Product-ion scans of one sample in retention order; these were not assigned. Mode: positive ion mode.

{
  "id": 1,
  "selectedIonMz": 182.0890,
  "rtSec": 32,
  "mz": [95.0486, 96.0401, 97.9641, 107.0458, 119.0487, 123.0422, 136.0737, 147.0414, 165.0528],
  "intensity": [6, 4, 5, 5, 10, 22, 100, 6, 80]
}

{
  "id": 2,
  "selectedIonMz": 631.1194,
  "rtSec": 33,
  "mz": [153.0459, 154.0431, 175.0218, 176.0235, 193.0307, 243.0147, 245.0257, 249.0176, 254.9916, 262.0955, 275.0455, 323.6648, 324.0470, 327.0602, 327.7906, 346.0464, 378.0870, 389.0150, 392.7986, 411.0159, 422.9700, 453.2271, 478.9812, 479.0937, 488.1167, 505.0754, 513.1533],
  "intensity": [3, 5, 100, 17, 5, 3, 3, 3, 4, 3, 3, 3, 9, 27, 5, 6, 3, 4, 3, 4, 3, 4, 3, 4, 5, 3, 4]
}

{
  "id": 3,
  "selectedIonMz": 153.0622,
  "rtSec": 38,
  "mz": [80.0486, 109.0734, 110.0317, 135.0812, 136.0108, 136.0408, 153.0645],
  "intensity": [6, 6, 18, 7, 8, 4, 100]
}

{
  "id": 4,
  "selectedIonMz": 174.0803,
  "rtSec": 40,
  "mz": [81.0465, 111.0537, 114.9676, 118.0826, 125.0705, 137.0611, 146.9611, 153.9547, 156.9734, 160.9725, 172.0514, 174.0809],
  "intensity": [18, 21, 15, 21, 25, 19, 18, 25, 17, 14, 20, 100]
}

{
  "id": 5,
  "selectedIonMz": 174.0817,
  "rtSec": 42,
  "mz": [79.0548, 84.0795, 90.9025, 104.0679, 125.9599, 128.0139, 138.9465, 140.9486, 172.0168, 174.0787],
  "intensity": [11, 10, 8, 10, 8, 12, 9, 12, 9, 100]
}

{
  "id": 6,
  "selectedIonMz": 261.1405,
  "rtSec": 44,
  "mz": [97.0610, 114.0638, 135.0992, 147.0760, 191.0530, 194.9386, 196.9853, 198.0069, 207.9818, 215.1131, 215.1425, 216.0891, 216.1424, 219.9792, 220.0516, 233.0085, 233.0497, 241.8800],
  "intensity": [48, 44, 42, 44, 60, 46, 48, 58, 42, 35, 100, 50, 46, 65, 50, 42, 62, 31]
}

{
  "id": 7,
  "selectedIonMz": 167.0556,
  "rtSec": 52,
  "mz": [78.0323, 84.9590, 85.0638, 100.9868, 120.9786, 124.0505, 124.0839, 125.0745, 125.9803, 140.0346, 142.9609, 143.9473, 143.9946, 144.0769, 150.0520, 151.0960, 162.0038, 167.0525],
  "intensity": [6, 27, 7, 7, 7, 17, 10, 11, 6, 9, 6, 11, 25, 10, 6, 40, 26, 100]
}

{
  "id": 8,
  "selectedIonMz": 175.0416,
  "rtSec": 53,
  "mz": [84.0810, 97.0078, 98.0606, 113.9518, 128.1099, 130.9494, 133.9855, 151.9372, 157.0186, 158.0821, 170.9582, 173.0739],
  "intensity": [46, 46, 61, 50, 72, 46, 100, 61, 35, 41, 43, 96]
}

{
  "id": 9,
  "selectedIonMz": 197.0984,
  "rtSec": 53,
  "mz": [84.0506, 96.0424, 97.0495, 98.0147, 98.0926, 101.0588, 109.9564, 138.0440, 142.9645, 168.9779, 174.9646],
  "intensity": [21, 100, 19, 26, 17, 26, 15, 16, 23, 16, 16]
}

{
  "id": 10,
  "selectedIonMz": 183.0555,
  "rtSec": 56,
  "mz": [84.9541, 90.9460, 95.0568, 96.0432, 97.9678, 103.0378, 113.9630, 119.0675, 125.9619, 131.9740, 141.9563, 142.9579, 145.0326, 147.0643, 148.0331, 150.0547, 159.9664, 163.9354, 164.9479, 165.0742, 166.0481, 166.0804, 177.9525, 177.9692, 177.9860, 180.9974],
  "intensity": [11, 8, 7, 8, 46, 9, 28, 55, 8, 21, 86, 7, 11, 10, 22, 9, 100, 9, 9, 21, 30, 6, 10, 8, 9, 14]
}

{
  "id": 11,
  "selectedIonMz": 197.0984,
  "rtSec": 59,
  "mz": [83.0467, 96.0430, 101.0583, 153.0325, 172.9505, 182.0663, 193.0327, 197.0948],
  "intensity": [14, 82, 100, 15, 18, 21, 15, 56]
}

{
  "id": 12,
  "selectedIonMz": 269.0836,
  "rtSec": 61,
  "mz": [122.0564, 136.0592, 137.0448, 138.0475, 152.0556, 153.0520, 183.0162, 184.0287, 201.0369, 210.9984, 221.9667, 223.2043, 237.0752, 267.1650],
  "intensity": [4, 76, 100, 5, 4, 6, 3, 3, 6, 6, 6, 4, 4, 4]
}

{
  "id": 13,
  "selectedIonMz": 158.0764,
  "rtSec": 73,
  "mz": [86.0615, 90.9474, 93.0277, 97.0639, 106.9922, 112.0736, 114.0557, 114.9708, 116.9737, 120.0660, 124.9975, 128.9542, 133.9771, 134.9844, 135.0668, 142.1197, 143.0031, 158.0776],
  "intensity": [7, 5, 5, 4, 14, 3, 5, 3, 20, 6, 23, 6, 6, 4, 6, 5, 4, 100]
}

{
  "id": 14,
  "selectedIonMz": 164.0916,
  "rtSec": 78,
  "mz": [121.0483, 122.9991, 131.8864, 136.9536, 137.0702, 145.0646, 164.0923],
  "intensity": [8, 6, 7, 8, 8, 7, 100]
}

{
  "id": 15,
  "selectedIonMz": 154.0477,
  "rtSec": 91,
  "mz": [81.0678, 95.0836, 110.0319, 134.9415, 144.9941, 154.0487],
  "intensity": [7, 6, 5, 8, 12, 100]
}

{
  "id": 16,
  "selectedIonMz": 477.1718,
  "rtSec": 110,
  "mz": [128.0069, 141.0719, 200.0542, 218.0668, 228.0508, 230.0657, 246.0594, 258.0375, 258.0630, 275.0197, 276.0735, 294.0900, 295.0875, 301.0663, 330.9650, 337.0847, 340.2221, 347.1085, 348.9797, 356.3490, 386.1868, 388.1364, 395.1678, 433.2054, 435.9586, 459.1667, 475.1307, 477.1725],
  "intensity": [6, 6, 10, 8, 13, 7, 6, 6, 7, 5, 18, 12, 7, 7, 6, 7, 10, 9, 12, 12, 7, 6, 6, 9, 10, 9, 11, 100]
}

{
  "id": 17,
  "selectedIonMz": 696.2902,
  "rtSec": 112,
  "mz": [182.9998, 220.1148, 240.0549, 251.9968, 258.0656, 276.0721, 277.0763, 284.0953, 294.0907, 334.0151, 341.0347, 362.0024, 366.0052, 386.0956, 386.9774, 388.1212, 445.5228, 477.1744, 478.1903, 480.1540, 496.6606, 536.1046, 565.0568, 577.5814, 598.9636, 649.5933, 651.8669, 664.9304],
  "intensity": [12, 7, 9, 8, 17, 43, 11, 8, 10, 9, 9, 9, 7, 7, 9, 15, 8, 100, 18, 9, 11, 10, 10, 9, 9, 8, 10, 8]
}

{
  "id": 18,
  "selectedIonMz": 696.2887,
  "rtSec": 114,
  "mz": [127.9888, 146.0137, 200.0672, 226.0518, 228.0488, 236.0822, 240.0614, 258.0665, 264.0381, 265.9990, 275.9100, 276.0700, 327.0563, 416.0411, 417.9232, 461.1773, 470.1489, 471.6840, 475.8470, 476.7981, 477.1781, 478.1796, 479.1722, 493.1883, 526.8978, 576.0481, 603.0836, 650.8785],
  "intensity": [6, 5, 6, 7, 8, 5, 5, 15, 8, 5, 5, 26, 9, 6, 5, 5, 6, 7, 8, 5, 100, 27, 13, 6, 8, 6, 6, 8]
}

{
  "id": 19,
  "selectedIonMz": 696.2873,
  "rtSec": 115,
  "mz": [182.0326, 200.0611, 204.0497, 218.0745, 220.0112, 258.0621, 259.0733, 264.0769, 268.1391, 276.0731, 315.1027, 378.0175, 385.1196, 389.1320, 459.1585, 467.1049, 475.0765, 476.7553, 477.1756, 478.1712, 479.1689, 515.9062, 531.1013, 551.0711, 607.9332, 622.0051, 646.6151, 649.9993],
  "intensity": [5, 5, 6, 9, 5, 27, 5, 8, 5, 37, 5, 5, 6, 5, 14, 5, 5, 4, 100, 16, 9, 7, 5, 7, 5, 6, 5, 5]
}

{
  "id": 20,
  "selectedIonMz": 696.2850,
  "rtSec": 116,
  "mz": [131.9920, 157.0258, 196.9881, 200.0570, 218.0667, 220.1160, 224.0895, 229.0568, 229.1693, 231.0427, 236.0768, 253.0589, 258.0619, 276.0756, 385.1564, 390.1514, 391.9521, 429.1507, 431.1524, 457.0131, 459.1610, 477.1106, 477.1756, 478.1783, 479.1804, 481.1776, 553.5355, 622.0225],
  "intensity": [3, 5, 4, 6, 5, 3, 3, 4, 3, 3, 8, 3, 16, 22, 6, 6, 4, 5, 3, 6, 8, 6, 100, 24, 8, 4, 3, 6]
}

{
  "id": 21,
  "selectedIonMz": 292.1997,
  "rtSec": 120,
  "mz": [95.0468, 100.0726, 115.0035, 122.0632, 133.0168, 147.0436, 155.1153, 161.0861, 171.1452, 176.1029, 177.0424, 177.1063, 181.0666, 193.0119, 195.0556, 204.1017, 207.9786, 214.8693, 231.0318, 245.0871, 247.0462, 265.0591, 274.0438, 275.1684, 276.1786, 283.0031, 287.9380, 292.1983],
  "intensity": [10, 9, 10, 8, 9, 19, 11, 8, 17, 49, 14, 9, 7, 13, 22, 35, 8, 8, 8, 10, 22, 57, 10, 21, 10, 9, 8, 100]
}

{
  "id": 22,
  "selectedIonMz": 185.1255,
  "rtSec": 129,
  "mz": [81.9529, 98.0601, 100.0695, 107.0464, 114.0889, 125.1012, 126.0883, 131.1128, 132.0535, 133.9813, 137.0175, 143.1168, 156.9612, 163.0281, 166.0835, 167.0272, 173.1137, 181.9827, 185.1266],
  "intensity": [5, 4, 6, 5, 4, 4, 45, 5, 3, 5, 4, 11, 4, 3, 3, 5, 3, 5, 100]
}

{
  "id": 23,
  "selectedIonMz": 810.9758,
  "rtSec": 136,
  "mz": [85.0258, 126.0568, 128.0695, 130.0526, 138.0544, 168.0626, 168.0811, 170.0814, 171.0822, 186.0733, 188.0870, 188.9778, 200.0548, 204.0890, 206.1210, 207.0590, 236.0728, 288.2122, 325.1304, 341.1339, 349.1568, 405.1550, 421.1526, 423.1477, 561.2835, 608.2327, 633.2508, 671.2261],
  "intensity": [9, 17, 28, 11, 27, 9, 11, 77, 9, 12, 100, 8, 17, 28, 10, 12, 9, 12, 11, 11, 10, 34, 11, 10, 9, 23, 9, 10]
}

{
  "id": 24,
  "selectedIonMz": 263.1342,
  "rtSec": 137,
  "mz": [261.1281, 263.1349],
  "intensity": [100, 30]
}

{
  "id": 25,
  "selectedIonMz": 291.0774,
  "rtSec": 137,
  "mz": [84.0813, 132.0623, 134.9732, 139.0442, 150.0678, 156.1238, 157.0432, 158.0197, 166.0994, 177.0157, 189.1162, 201.0256, 205.0097, 205.0317, 211.1042, 215.1793, 217.0938, 229.1152, 231.0848, 245.1495, 248.0327, 249.0388, 263.0525, 282.1423, 289.0505, 289.0876, 289.1753, 291.0791],
  "intensity": [5, 13, 6, 10, 7, 5, 8, 5, 11, 5, 6, 6, 9, 5, 6, 8, 6, 7, 16, 8, 6, 11, 7, 6, 6, 100, 34, 98]
}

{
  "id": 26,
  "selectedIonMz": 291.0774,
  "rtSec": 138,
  "mz": [85.0664, 86.0957, 114.0356, 116.0067, 132.0674, 133.0163, 159.0319, 163.0253, 177.0454, 178.9969, 180.0407, 189.0395, 189.1293, 197.0916, 213.0223, 221.0701, 228.0505, 231.0892, 232.0877, 237.0309, 249.0341, 251.0783, 255.1623, 275.1162, 277.0984, 289.0884, 289.1527, 291.0785],
  "intensity": [3, 4, 3, 4, 3, 6, 10, 4, 8, 8, 3, 4, 3, 5, 3, 8, 4, 9, 3, 6, 4, 6, 4, 3, 3, 100, 5, 45]
}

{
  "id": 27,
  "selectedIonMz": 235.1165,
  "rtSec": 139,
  "mz": [84.0453, 86.0578, 104.0672, 106.0805, 111.0790, 112.0360, 124.0697, 130.0460, 131.0693, 132.0712, 135.1137, 144.0972, 146.0398, 160.0922, 161.1058, 163.0758, 177.1236, 180.0970, 184.1002, 187.0981, 188.0732, 191.1398, 198.1066, 207.0765, 207.1204, 213.0113, 216.1217, 217.1246],
  "intensity": [18, 26, 97, 12, 7, 16, 8, 16, 13, 7, 7, 8, 7, 7, 7, 7, 12, 6, 9, 9, 8, 12, 10, 10, 7, 8, 100, 32]
}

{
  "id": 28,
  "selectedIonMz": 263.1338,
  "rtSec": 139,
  "mz": [261.1286, 263.1332],
  "intensity": [100, 27]
}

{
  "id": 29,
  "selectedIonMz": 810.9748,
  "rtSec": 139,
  "mz": [102.0487, 126.0529, 128.0691, 138.0528, 146.0783, 168.0625, 170.0788, 185.8727, 186.0715, 188.0890, 189.0943, 200.0541, 204.0836, 205.0893, 206.1015, 218.0635, 391.1743, 405.1576, 421.1450, 423.1588, 514.6911, 590.2095, 608.2321, 608.7312, 609.1802, 609.2341],
  "intensity": [3, 17, 22, 40, 10, 14, 63, 3, 3, 100, 15, 8, 17, 3, 6, 22, 4, 15, 19, 5, 3, 3, 44, 4, 3, 20]
}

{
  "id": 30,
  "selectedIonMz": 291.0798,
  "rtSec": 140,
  "mz": [118.0832, 130.0459, 151.0296, 167.0564, 188.0814, 221.0752, 226.0816, 227.0974, 231.0822, 232.0891, 238.0264, 246.1047, 265.0913, 275.0882, 289.0880, 289.1643],
  "intensity": [3, 3, 3, 4, 6, 6, 5, 4, 15, 9, 4, 4, 6, 5, 100, 4]
}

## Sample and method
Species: Homo sapiens
MS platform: maXis impact HD
Preparation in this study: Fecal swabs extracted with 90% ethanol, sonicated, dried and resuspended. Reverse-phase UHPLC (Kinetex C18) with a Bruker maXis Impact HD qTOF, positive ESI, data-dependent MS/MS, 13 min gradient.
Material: stool (fecal swab)
Method: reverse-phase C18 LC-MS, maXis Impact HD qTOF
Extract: 90% ethanol-water
Project: American Gut Phase 1 - Metabolomics
